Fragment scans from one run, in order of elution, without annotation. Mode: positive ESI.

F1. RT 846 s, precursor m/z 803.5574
Strong | 219.1743, 220.1776
Medium | 221.1806
Weak | 184.0725

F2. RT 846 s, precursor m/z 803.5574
Strong | 219.0871, 220.0646, 786.3542
Medium | 221.0658, 785.4723
Weak | 203.0305, 730.4122, 729.4908, 203.9946, 784.2272, 562.2381

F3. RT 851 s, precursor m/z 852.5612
Strong | 834.0303, 817.7167, 767.0181, 835.0904, 767.9139, 808.2841, 793.5938, 420.7397, 717.2712, 758.3735, 765.5173, 725.2282, 789.4481, 814.2049, 184.1413, 816.6183, 794.4972, 792.6032
Medium | 763.0338, 634.6896, 829.8260, 458.7765

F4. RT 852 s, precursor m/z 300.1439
Strong | 283.2080
Medium | 167.8577, 242.1055, 281.2415, 268.2401, 241.1113, 245.0242, 215.1194, 211.8127
Weak | 199.0028, 237.1414, 219.1287, 285.1218, 240.2581, 115.0659, 258.3141, 111.1266, 207.2647, 292.2021, 160.0998, 255.0373, 221.2279

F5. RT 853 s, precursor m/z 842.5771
Strong | 757.4741
Medium | 783.4675, 824.5959, 604.6600, 659.5223, 807.5637, 805.6732, 697.3896, 295.3691, 793.5726, 778.4778, 670.6277, 605.9449, 810.2457
Weak | 731.2906, 796.5623, 825.3142, 178.0166, 451.1340, 804.5532, 638.4055, 758.1638

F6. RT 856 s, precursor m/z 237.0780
Strong | 104.1039, 219.2226
Medium | 179.1201, 195.0219, 177.1083, 151.1197
Weak | 163.0937, 105.1149, 109.0855, 220.1778, 178.1357, 171.0305, 201.1432, 191.1269, 167.0267, 155.0977, 209.1063, 207.1457, 165.1235, 131.0836, 95.0498, 127.0449

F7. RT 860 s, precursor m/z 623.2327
Strong | 567.2720
Medium | 313.2415, 605.4392, 337.2387, 538.3750, 511.2792
Weak | 604.3416, 563.3697, 614.8915, 319.2626, 239.0836, 367.2986, 549.2700, 339.3405, 565.2785, 614.1647, 606.4932, 223.0509, 169.0725, 171.1357, 157.0553, 209.1703

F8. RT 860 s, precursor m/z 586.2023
Strong | 537.1071
Medium | 239.0598, 237.0790, 536.2669
Weak | 238.1097, 240.0323, 373.1028, 241.1568, 535.2842, 375.1496, 313.1530

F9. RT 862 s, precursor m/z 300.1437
Strong | 283.2342, 282.2563
Medium | 192.9611, 123.1140, 265.1391, 168.0466, 242.1653
Weak | 212.1668, 238.1116, 128.0900, 105.9614, 266.3116, 168.9247, 198.0261, 284.1436, 272.2892, 205.1887, 228.1402, 254.1187, 198.9805, 264.0275, 210.9830

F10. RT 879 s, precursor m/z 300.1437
Strong | 283.2168, 282.2682
Medium | 240.0887, 168.1390, 265.2289, 264.2408, 105.9800, 241.1242
Weak | 284.1492, 242.0297, 212.1319, 201.2541, 155.9563, 182.1836, 238.9439, 166.1078, 141.1266, 75.0298, 174.9351, 254.2312, 246.2631, 259.0696

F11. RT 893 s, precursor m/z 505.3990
Strong | 496.8432, 487.3228
Medium | 445.4499
Weak | 431.2517, 459.2525, 488.3347, 417.2682, 447.2682, 379.0855, 420.8885, 469.4225, 473.4413, 285.0135, 233.2081, 375.1361, 429.2403, 277.1333, 419.9755, 333.2058, 343.8057, 401.2818, 471.3022

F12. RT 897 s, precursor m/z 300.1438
Strong | 283.1466, 282.2091, 240.2175
Medium | 268.2106, 242.1986, 204.2045, 241.1590, 152.0878, 199.0024, 238.1372, 272.2969, 212.0209, 170.8913, 264.9626, 196.1322, 167.0558
Weak | 205.2320, 222.1958, 113.9631, 256.2192, 195.0342, 93.0916

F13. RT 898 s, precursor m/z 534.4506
Strong | 516.3160, 517.3286, 534.4548, 447.3041, 474.3315
Medium | 476.3643, 492.5193, 499.4885, 448.9949, 518.4257, 498.7449, 446.2754, 329.1454, 525.5463, 371.0845
Weak | 475.2290, 349.1951, 479.2470, 413.5036, 399.4282, 185.9288, 461.4087

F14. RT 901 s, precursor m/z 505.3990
Strong | 496.7428, 487.3340, 497.4689
Medium | 488.4277, 445.4372, 417.3516, 447.3694, 473.1319
Weak | 470.4515, 421.0706, 446.2558, 283.0830, 393.1891, 415.2925, 391.3251, 419.9855, 327.0594, 429.3708, 333.2574, 369.0942, 431.3056, 336.3378

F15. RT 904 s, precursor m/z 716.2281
Strong | 355.0697, 237.0792, 341.0174
Medium | 359.0290, 281.0512, 285.0098, 429.0893, 266.9987, 223.0637, 299.0616
Weak | 225.0429, 149.0448, 371.1018, 221.0837, 184.0733, 311.0988, 207.0317, 163.0605, 532.4594, 656.4488, 147.0656, 415.0356

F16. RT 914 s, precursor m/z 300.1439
Strong | 282.2306, 283.1917
Medium | 177.0800, 182.1032, 244.2244, 215.0259, 168.0518, 242.1903, 250.2864, 188.1897, 127.1073, 241.1004
Weak | 162.0949, 212.1683, 153.1239, 169.0332, 265.1899, 151.9015, 155.9884, 142.1461, 144.1298, 114.0335

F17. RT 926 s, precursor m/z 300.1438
Strong | 282.2610, 283.1393
Medium | 240.1053, 265.9637, 265.2097
Weak | 222.1342, 215.0037, 95.0420, 201.1989, 280.1437, 242.0294, 151.1040, 216.1670, 100.0568, 236.1498, 121.0610, 175.0908, 264.1360, 125.1360, 139.0532, 163.1196, 196.0704

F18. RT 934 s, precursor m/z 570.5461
Strong | 272.3115, 225.1704
Medium | 254.2944, 496.4371, 328.3109
Weak | 134.9849, 553.5029, 514.3973, 207.1768, 273.2307, 151.1011, 121.0402, 123.0915, 137.0679, 149.1030, 163.2135, 172.2171, 226.1176, 552.4822, 371.3188, 144.1498

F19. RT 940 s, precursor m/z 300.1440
Strong | 282.1780, 283.1807
Medium | 245.0638, 168.0178, 258.8418, 106.8578, 255.1370, 206.2206, 272.0227, 272.8743
Weak | 137.1450, 244.2415, 109.0964, 228.1733, 111.0904, 187.9201, 149.0377, 239.9229, 276.9127, 202.2473, 268.1605, 155.9909

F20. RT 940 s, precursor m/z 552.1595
Strong | 281.0514, 299.0619, 415.0371
Medium | 149.0449, 503.1076, 341.0177, 221.0845
Weak | 359.0288, 147.0656, 344.9767, 237.0799, 163.0606, 326.9666, 239.0951, 297.0461, 167.0559, 355.0697

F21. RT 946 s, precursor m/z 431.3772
Strong | 165.0742, 166.0543, 167.0189, 413.3329, 402.3532
Medium | 412.3486, 403.3345, 205.0920, 206.0968, 207.0863, 163.0523, 191.1260
Weak | 164.0716, 220.1024, 221.1201, 219.1421, 192.0891, 177.0465, 175.0759, 193.0502, 203.1325, 304.2455

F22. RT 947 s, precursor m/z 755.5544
Strong | 184.0733, 570.5474
Medium | 185.0769
Weak | 272.2969, 225.2216, 124.9998, 346.3332, 359.3285, 299.2577, 95.0853

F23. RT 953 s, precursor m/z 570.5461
Strong | 272.1863, 225.0844
Medium | 254.1966, 328.2353, 496.4435
Weak | 134.9922, 271.3311, 148.9650, 123.0086, 137.0099, 207.1049, 158.0278, 150.9859, 553.3497, 163.0697, 121.0023, 153.0085, 514.4399, 124.9910, 172.1732, 144.1363

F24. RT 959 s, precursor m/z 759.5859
Strong | 701.5347, 699.4131, 504.2368, 700.6421, 741.0690, 741.9129, 729.9114, 570.6223
Medium | 742.5984, 615.3804, 629.4948, 502.9464, 281.1562, 723.5582, 569.8344, 515.4876, 283.1718, 681.7756, 499.3210, 430.1677, 342.0884, 635.4150

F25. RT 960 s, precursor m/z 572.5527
Strong | 272.2663, 273.2702, 225.1324, 226.1687
Medium | 254.2893, 255.2780, 497.5005, 329.3148, 328.3154, 135.0465, 274.2336
Weak | 137.0303, 123.0163, 136.0477, 149.0459, 515.4041, 121.0020, 207.1713, 150.0777, 172.1448, 151.0812, 498.5011

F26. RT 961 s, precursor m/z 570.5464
Strong | 272.2190, 225.1265
Medium | 254.2380, 328.2614, 496.3493, 135.0310
Weak | 271.2257, 149.1312, 207.0837, 137.0306, 163.1236, 123.0718, 151.0733, 121.0555, 165.1433, 158.1830, 153.1584, 514.5024, 124.9932, 283.0489, 172.1700, 226.1913

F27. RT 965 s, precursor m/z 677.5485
Strong | 183.9925, 185.0121
Medium | 186.0051, 659.4935

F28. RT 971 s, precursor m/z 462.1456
Strong | 342.0184, 360.0292
Medium | 430.0901, 149.0447, 341.0179, 359.0290
Weak | 150.0442, 223.0646, 325.9889, 170.0305, 119.0223

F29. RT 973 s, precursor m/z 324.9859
Strong | 307.2121, 267.0161
Medium | 306.2460, 279.0981, 282.1338, 293.2392, 265.3059, 237.1888, 291.2582, 123.0404
Weak | 251.1086, 197.1098, 121.1247, 253.2827, 243.1350, 183.0724, 220.2316, 209.2284, 242.1607, 193.1130, 179.0466, 137.0322

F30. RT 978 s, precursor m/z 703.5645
Strong | 184.0336
Medium | 185.0537, 685.5426
Weak | 186.0607, 684.4604

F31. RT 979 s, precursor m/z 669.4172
Strong | 555.3021, 499.2390
Medium | 611.3654, 545.4788, 624.4290, 613.2696, 473.7309
Weak | 556.3011, 369.4058, 170.0620, 413.3844, 658.5751, 636.2530, 344.1014, 198.9892, 654.2272, 276.7431

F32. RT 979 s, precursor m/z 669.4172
Strong | 611.2469
Medium | 545.5089, 651.4742, 544.5095, 613.2853
Weak | 650.5752, 311.2076, 609.4091, 652.5478, 593.3915, 638.7362, 225.1724, 367.4058, 540.3657, 349.1826, 497.3851, 608.6774, 433.1492, 595.4190, 485.3075, 353.4139, 335.1729

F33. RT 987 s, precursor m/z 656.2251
Strong | 607.0902
Medium | 237.0045, 606.4290
Weak | 311.0255, 371.0099, 445.0452

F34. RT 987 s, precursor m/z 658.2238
Strong | 237.0796, 239.0761, 238.0802
Weak | 163.0606, 311.0985, 313.0960, 312.0982

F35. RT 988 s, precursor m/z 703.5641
Strong | 183.9643, 184.9652
Medium | 685.4669, 185.9715

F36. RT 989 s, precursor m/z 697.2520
Strong | 638.4487, 516.4356, 517.4265
Medium | 534.4552, 535.4491, 679.6836
Weak | 518.5784, 680.6068, 519.5924, 569.2223, 609.3359, 262.3096, 641.1428, 639.1862, 515.4789, 514.4772, 505.4037, 253.1387, 639.8014, 649.5182, 397.3829, 663.3014

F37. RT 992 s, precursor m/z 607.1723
Strong | 163.0606, 237.0796, 281.0515
Medium | 311.0983, 299.0621, 149.0450, 181.0712, 225.0430
Weak | 221.0844, 341.0181, 207.0323, 241.0380, 297.0468, 359.0294, 385.1177, 147.0660, 355.0709, 495.2682, 239.0947, 223.0281, 415.0364, 167.0547

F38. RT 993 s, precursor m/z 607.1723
Strong | 237.0511, 311.0769, 385.0819, 162.9785
Medium | 551.2200
Weak | 133.0161, 589.4584, 281.0571, 148.9606, 180.9598, 207.1120, 429.1502, 237.9470, 588.5159, 355.0911, 223.0776, 547.5058, 561.5764, 477.2660

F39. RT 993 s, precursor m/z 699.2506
Strong | 639.3641, 681.5427, 640.5352
Medium | 518.4503, 641.4124, 682.7069, 184.1919, 669.4998, 485.3582, 611.6918, 393.4033, 392.2639, 655.4403
Weak | 677.1455, 509.1807, 680.5823, 311.2588, 475.2544, 395.3983, 550.7835, 451.3665, 535.4885

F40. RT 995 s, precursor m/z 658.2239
Strong | 237.0794, 239.0757, 238.0798
Weak | 163.0604, 311.0975, 313.0937, 312.0988

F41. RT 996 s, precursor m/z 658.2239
Strong | 609.0884
Medium | 608.4372, 237.0074
Weak | 239.0809, 238.0174, 607.3737

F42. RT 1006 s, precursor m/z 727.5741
Strong | 183.9970
Medium | 709.5364
Weak | 668.4058

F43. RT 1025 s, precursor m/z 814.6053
Strong | 631.4695, 184.0732, 146.9817
Medium | 609.4870, 755.4593
Weak | 796.5814, 427.2246, 513.2454, 120.0899, 621.3254, 592.7257, 743.1597, 187.8724, 327.3732, 500.1162, 121.9905, 242.8397, 290.2686, 752.0486, 361.7672, 188.1224, 190.1443

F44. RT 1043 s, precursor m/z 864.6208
Strong | 596.4727, 146.9818, 184.0735, 720.4667, 779.5386
Medium | 574.4905, 595.4698
Weak | 621.4745, 524.3173, 658.3849, 619.3157, 535.9980, 612.8945, 144.8532, 267.8510, 336.6655, 258.8297, 570.6353

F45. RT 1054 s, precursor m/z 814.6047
Strong | 184.0733, 502.3290, 503.3316
Medium | 504.3473, 526.3207, 796.5765
Weak | 525.3185, 524.3190, 664.2823, 405.3576, 107.0035, 303.1262, 564.7228, 661.2042, 206.0630, 199.1684, 600.7911, 702.3198, 109.1006, 100.1108, 475.1886, 460.3740

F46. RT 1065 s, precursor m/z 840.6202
Strong | 184.0732
Medium | 657.4802
Weak | 227.2008, 502.3297, 657.5964, 205.7820, 93.8635, 597.3940, 253.8629, 106.0762, 356.3948, 689.3167, 546.9810, 130.8329, 301.1127, 667.3198, 371.2932

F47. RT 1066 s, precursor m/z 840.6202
Strong | 781.5723, 840.6095, 780.6293, 782.5648, 808.4478
Medium | 822.6052, 556.3473, 657.5663, 560.2325, 183.9723, 804.6885
Weak | 227.1214, 544.3881, 698.8629, 504.4305, 502.4404, 831.2360, 823.5606, 778.7473, 755.4182, 455.3041, 688.5707

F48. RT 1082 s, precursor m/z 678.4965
Strong | 537.3920
Medium | 536.5089, 535.4121

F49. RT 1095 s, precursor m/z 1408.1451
Strong | 704.5624, 703.5668, 887.6003, 886.5980
Medium | 705.5424, 888.5790
Weak | 718.5468, 685.5520, 686.5637, 717.5836

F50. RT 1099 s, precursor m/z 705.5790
Strong | 184.0733
Medium | 185.0769, 186.0777
Weak | 124.9998

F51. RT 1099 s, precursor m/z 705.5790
Strong | 184.0481, 185.0332
Medium | 687.5895, 186.0314
Weak | 686.5688

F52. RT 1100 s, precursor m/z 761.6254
Strong | 743.4924, 184.0005, 633.7903, 703.5069, 621.8813, 462.7415, 702.4654, 719.5427, 523.0295, 478.3819, 578.5715
Medium | 732.3430, 579.2842, 599.5494, 634.5282, 733.1064, 744.4420, 503.2937, 502.3415, 637.4632, 519.3771, 610.0742

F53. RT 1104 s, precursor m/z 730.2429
Strong | 681.1107
Medium | 237.0763, 184.0377
Weak | 311.0945

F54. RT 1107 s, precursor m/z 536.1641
Strong | 281.0514, 299.0620, 149.0450, 415.0373
Medium | 344.9768, 147.0657, 341.0179, 326.9662, 221.0845, 359.0290, 223.0640
Weak | 167.0556, 225.0430, 239.0952, 355.0702

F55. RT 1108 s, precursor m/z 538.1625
Strong | 283.0482, 417.0345, 281.0510, 149.0447, 301.0588, 299.0612, 282.0516
Medium | 300.0622, 147.0655, 346.9738, 343.0145, 151.0414, 416.0365, 328.9629, 221.0844, 361.0258, 415.0370, 223.0662, 150.0436
Weak | 167.0558, 344.9760, 341.0168

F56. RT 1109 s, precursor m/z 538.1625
Strong | 520.9996, 505.0248
Medium | 283.0523
Weak | 281.0664, 282.0670, 299.0011, 301.0587

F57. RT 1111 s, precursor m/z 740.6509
Strong | 184.0026
Medium | 185.0441, 722.5945
Weak | 710.7215, 186.0244, 599.5423

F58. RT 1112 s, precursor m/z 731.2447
Strong | 184.0732
Medium | 185.0768, 237.0792
Weak | 238.0808, 453.0606, 456.8727, 355.1694

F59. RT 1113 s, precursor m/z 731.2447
Strong | 183.9874, 682.0482
Medium | 184.9990, 712.4959
Weak | 237.0395, 238.0263, 713.6131, 186.0671

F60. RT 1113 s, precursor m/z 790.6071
Strong | 732.4947
Medium | 183.9751, 731.5865
Weak | 649.4084, 730.4294

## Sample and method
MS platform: LTQ Velos ETD
Method: LC-MS/MS lipidomics positive mode
Run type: pooled QC
Study: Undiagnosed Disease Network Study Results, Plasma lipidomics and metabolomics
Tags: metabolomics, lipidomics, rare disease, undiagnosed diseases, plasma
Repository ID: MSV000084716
